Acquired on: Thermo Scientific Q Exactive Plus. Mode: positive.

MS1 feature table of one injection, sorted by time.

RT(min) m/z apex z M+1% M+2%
0.65 82.0140 1.4e8 1 3 18
0.65 86.9927 1.2e7 - - -
0.66 110.0085 3.3e8 1 3 14
0.66 151.0351 2.8e8 1 4 15
0.66 128.0190 2.7e8 1 3 14
0.66 82.5372 1.8e8 1 2 -
0.66 94.0450 1.3e8 1 1 -
0.66 241.9993 1.2e8 1 23 27
0.66 91.5422 7.4e7 1 1 -
0.66 100.0242 7.0e7 1 13 18
0.66 265.0153 6.1e7 1 26 26
0.66 83.5359 5.5e7 - - -
0.66 123.0402 5.2e7 1 3 13
0.66 223.9888 4.8e7 1 22 28
0.66 111.0094 4.1e7 1 6 3
0.66 152.0359 3.5e7 1 8 6
0.66 83.0376 3.3e7 - - -
0.66 83.0147 2.8e7 1 4 3
0.66 169.0457 2.5e7 1 2 15
0.66 86.0965 2.3e7 1 4 -
0.66 95.0437 2.2e7 - - -
0.66 146.0297 2.2e7 1 2 13
0.66 218.9835 1.8e7 1 22 25
0.66 125.9861 1.7e7 - - -
0.66 84.9597 1.6e7 - - -
0.66 83.0388 1.6e7 - - -
0.66 94.5453 1.6e7 - - -
0.66 89.1073 1.6e7 1 5 -
0.66 200.9727 1.2e7 - - -
0.66 92.5410 1.1e7 - - -
0.66 94.5464 1.0e7 - - -
0.66 92.0426 9.1e6 - - -
0.66 103.0502 8.5e6 - - -
0.66 139.5271 8.0e6 - - -
0.66 423.9542 7.5e6 - - -
0.66 103.1228 7.2e6 - - -
0.66 182.9619 5.7e6 - - -
0.66 239.9663 5.7e6 - - -
0.66 118.0347 5.5e6 1 13 19
0.66 105.0032 5.5e6 1 12 17
0.66 141.0507 5.2e6 1 18 13
0.66 260.0101 5.1e6 1 19 27
0.66 283.0259 5.0e6 1 27 30
0.66 286.9582 4.7e6 - - -
0.66 84.0376 4.7e6 - - -
0.68 82.0139 2.0e8 1 2 13
0.68 129.0199 3.2e7 1 8 4
0.68 90.5257 1.6e7 - - -
0.68 124.0410 6.9e6 - - -
0.70 147.1126 6.4e8 1 6 -
0.70 130.0861 3.0e8 1 6 -
0.70 84.0809 1.4e8 1 6 -
0.70 133.0971 9.3e7 1 5 -
0.70 116.0705 6.2e7 1 5 -
0.70 163.1077 2.3e7 1 6 -
0.70 188.1756 1.7e7 1 9 -
0.70 115.0865 1.7e7 - - -
0.70 129.1022 1.3e7 - - -
0.70 215.0877 1.2e7 - - -
0.71 175.1189 1.0e8 1 6 -
0.71 156.0768 8.6e7 1 7 -
0.71 110.0712 1.4e7 - - -
0.72 319.1610 1.5e7 1 12 -
0.72 213.0747 9.6e6 - - -
0.72 189.1597 8.5e6 1 10 -
0.72 185.0686 7.2e6 - - -
0.74 250.0950 1.1e8 1 10 7
0.74 122.9244 4.6e7 - - -
0.74 265.1116 8.9e6 - - -
0.74 84.9114 4.6e6 - - -
0.75 212.1393 3.6e7 1 10 -
0.75 246.1812 3.5e7 1 11 -
0.75 286.1396 1.1e7 1 11 -
0.75 151.6256 1.0e7 - - -
0.75 143.5735 7.0e6 - - -
0.75 106.0862 5.2e6 - - -
0.76 90.0549 4.4e8 1 4 -
0.76 84.0445 1.4e7 - - -
0.76 133.0606 1.4e7 - - -
0.76 88.0394 1.0e7 - - -
0.76 244.1656 7.1e6 1 15 -
0.76 105.1103 6.6e6 - - -
0.76 363.1760 5.6e6 - - -
0.76 217.1547 5.3e6 - - -
0.77 176.1029 1.6e8 1 6 1
0.77 159.0764 9.2e7 1 6 -
0.77 134.0447 6.9e7 1 4 -
0.77 147.0764 6.0e7 1 5 -
0.77 214.0588 4.7e7 - - -
0.77 112.0505 1.9e7 - - -
0.77 87.0441 1.6e7 - - -
0.77 134.0811 1.5e7 1 6 -
0.77 253.1294 1.2e7 - - -
0.77 203.1503 1.2e7 - - -
0.77 132.1131 1.1e7 - - -
0.77 272.1716 1.0e7 1 12 -
0.77 132.0655 9.9e6 - - -
0.77 115.0865 8.3e6 - - -
0.77 143.0815 6.7e6 - - -
0.77 186.0163 6.0e6 - - -
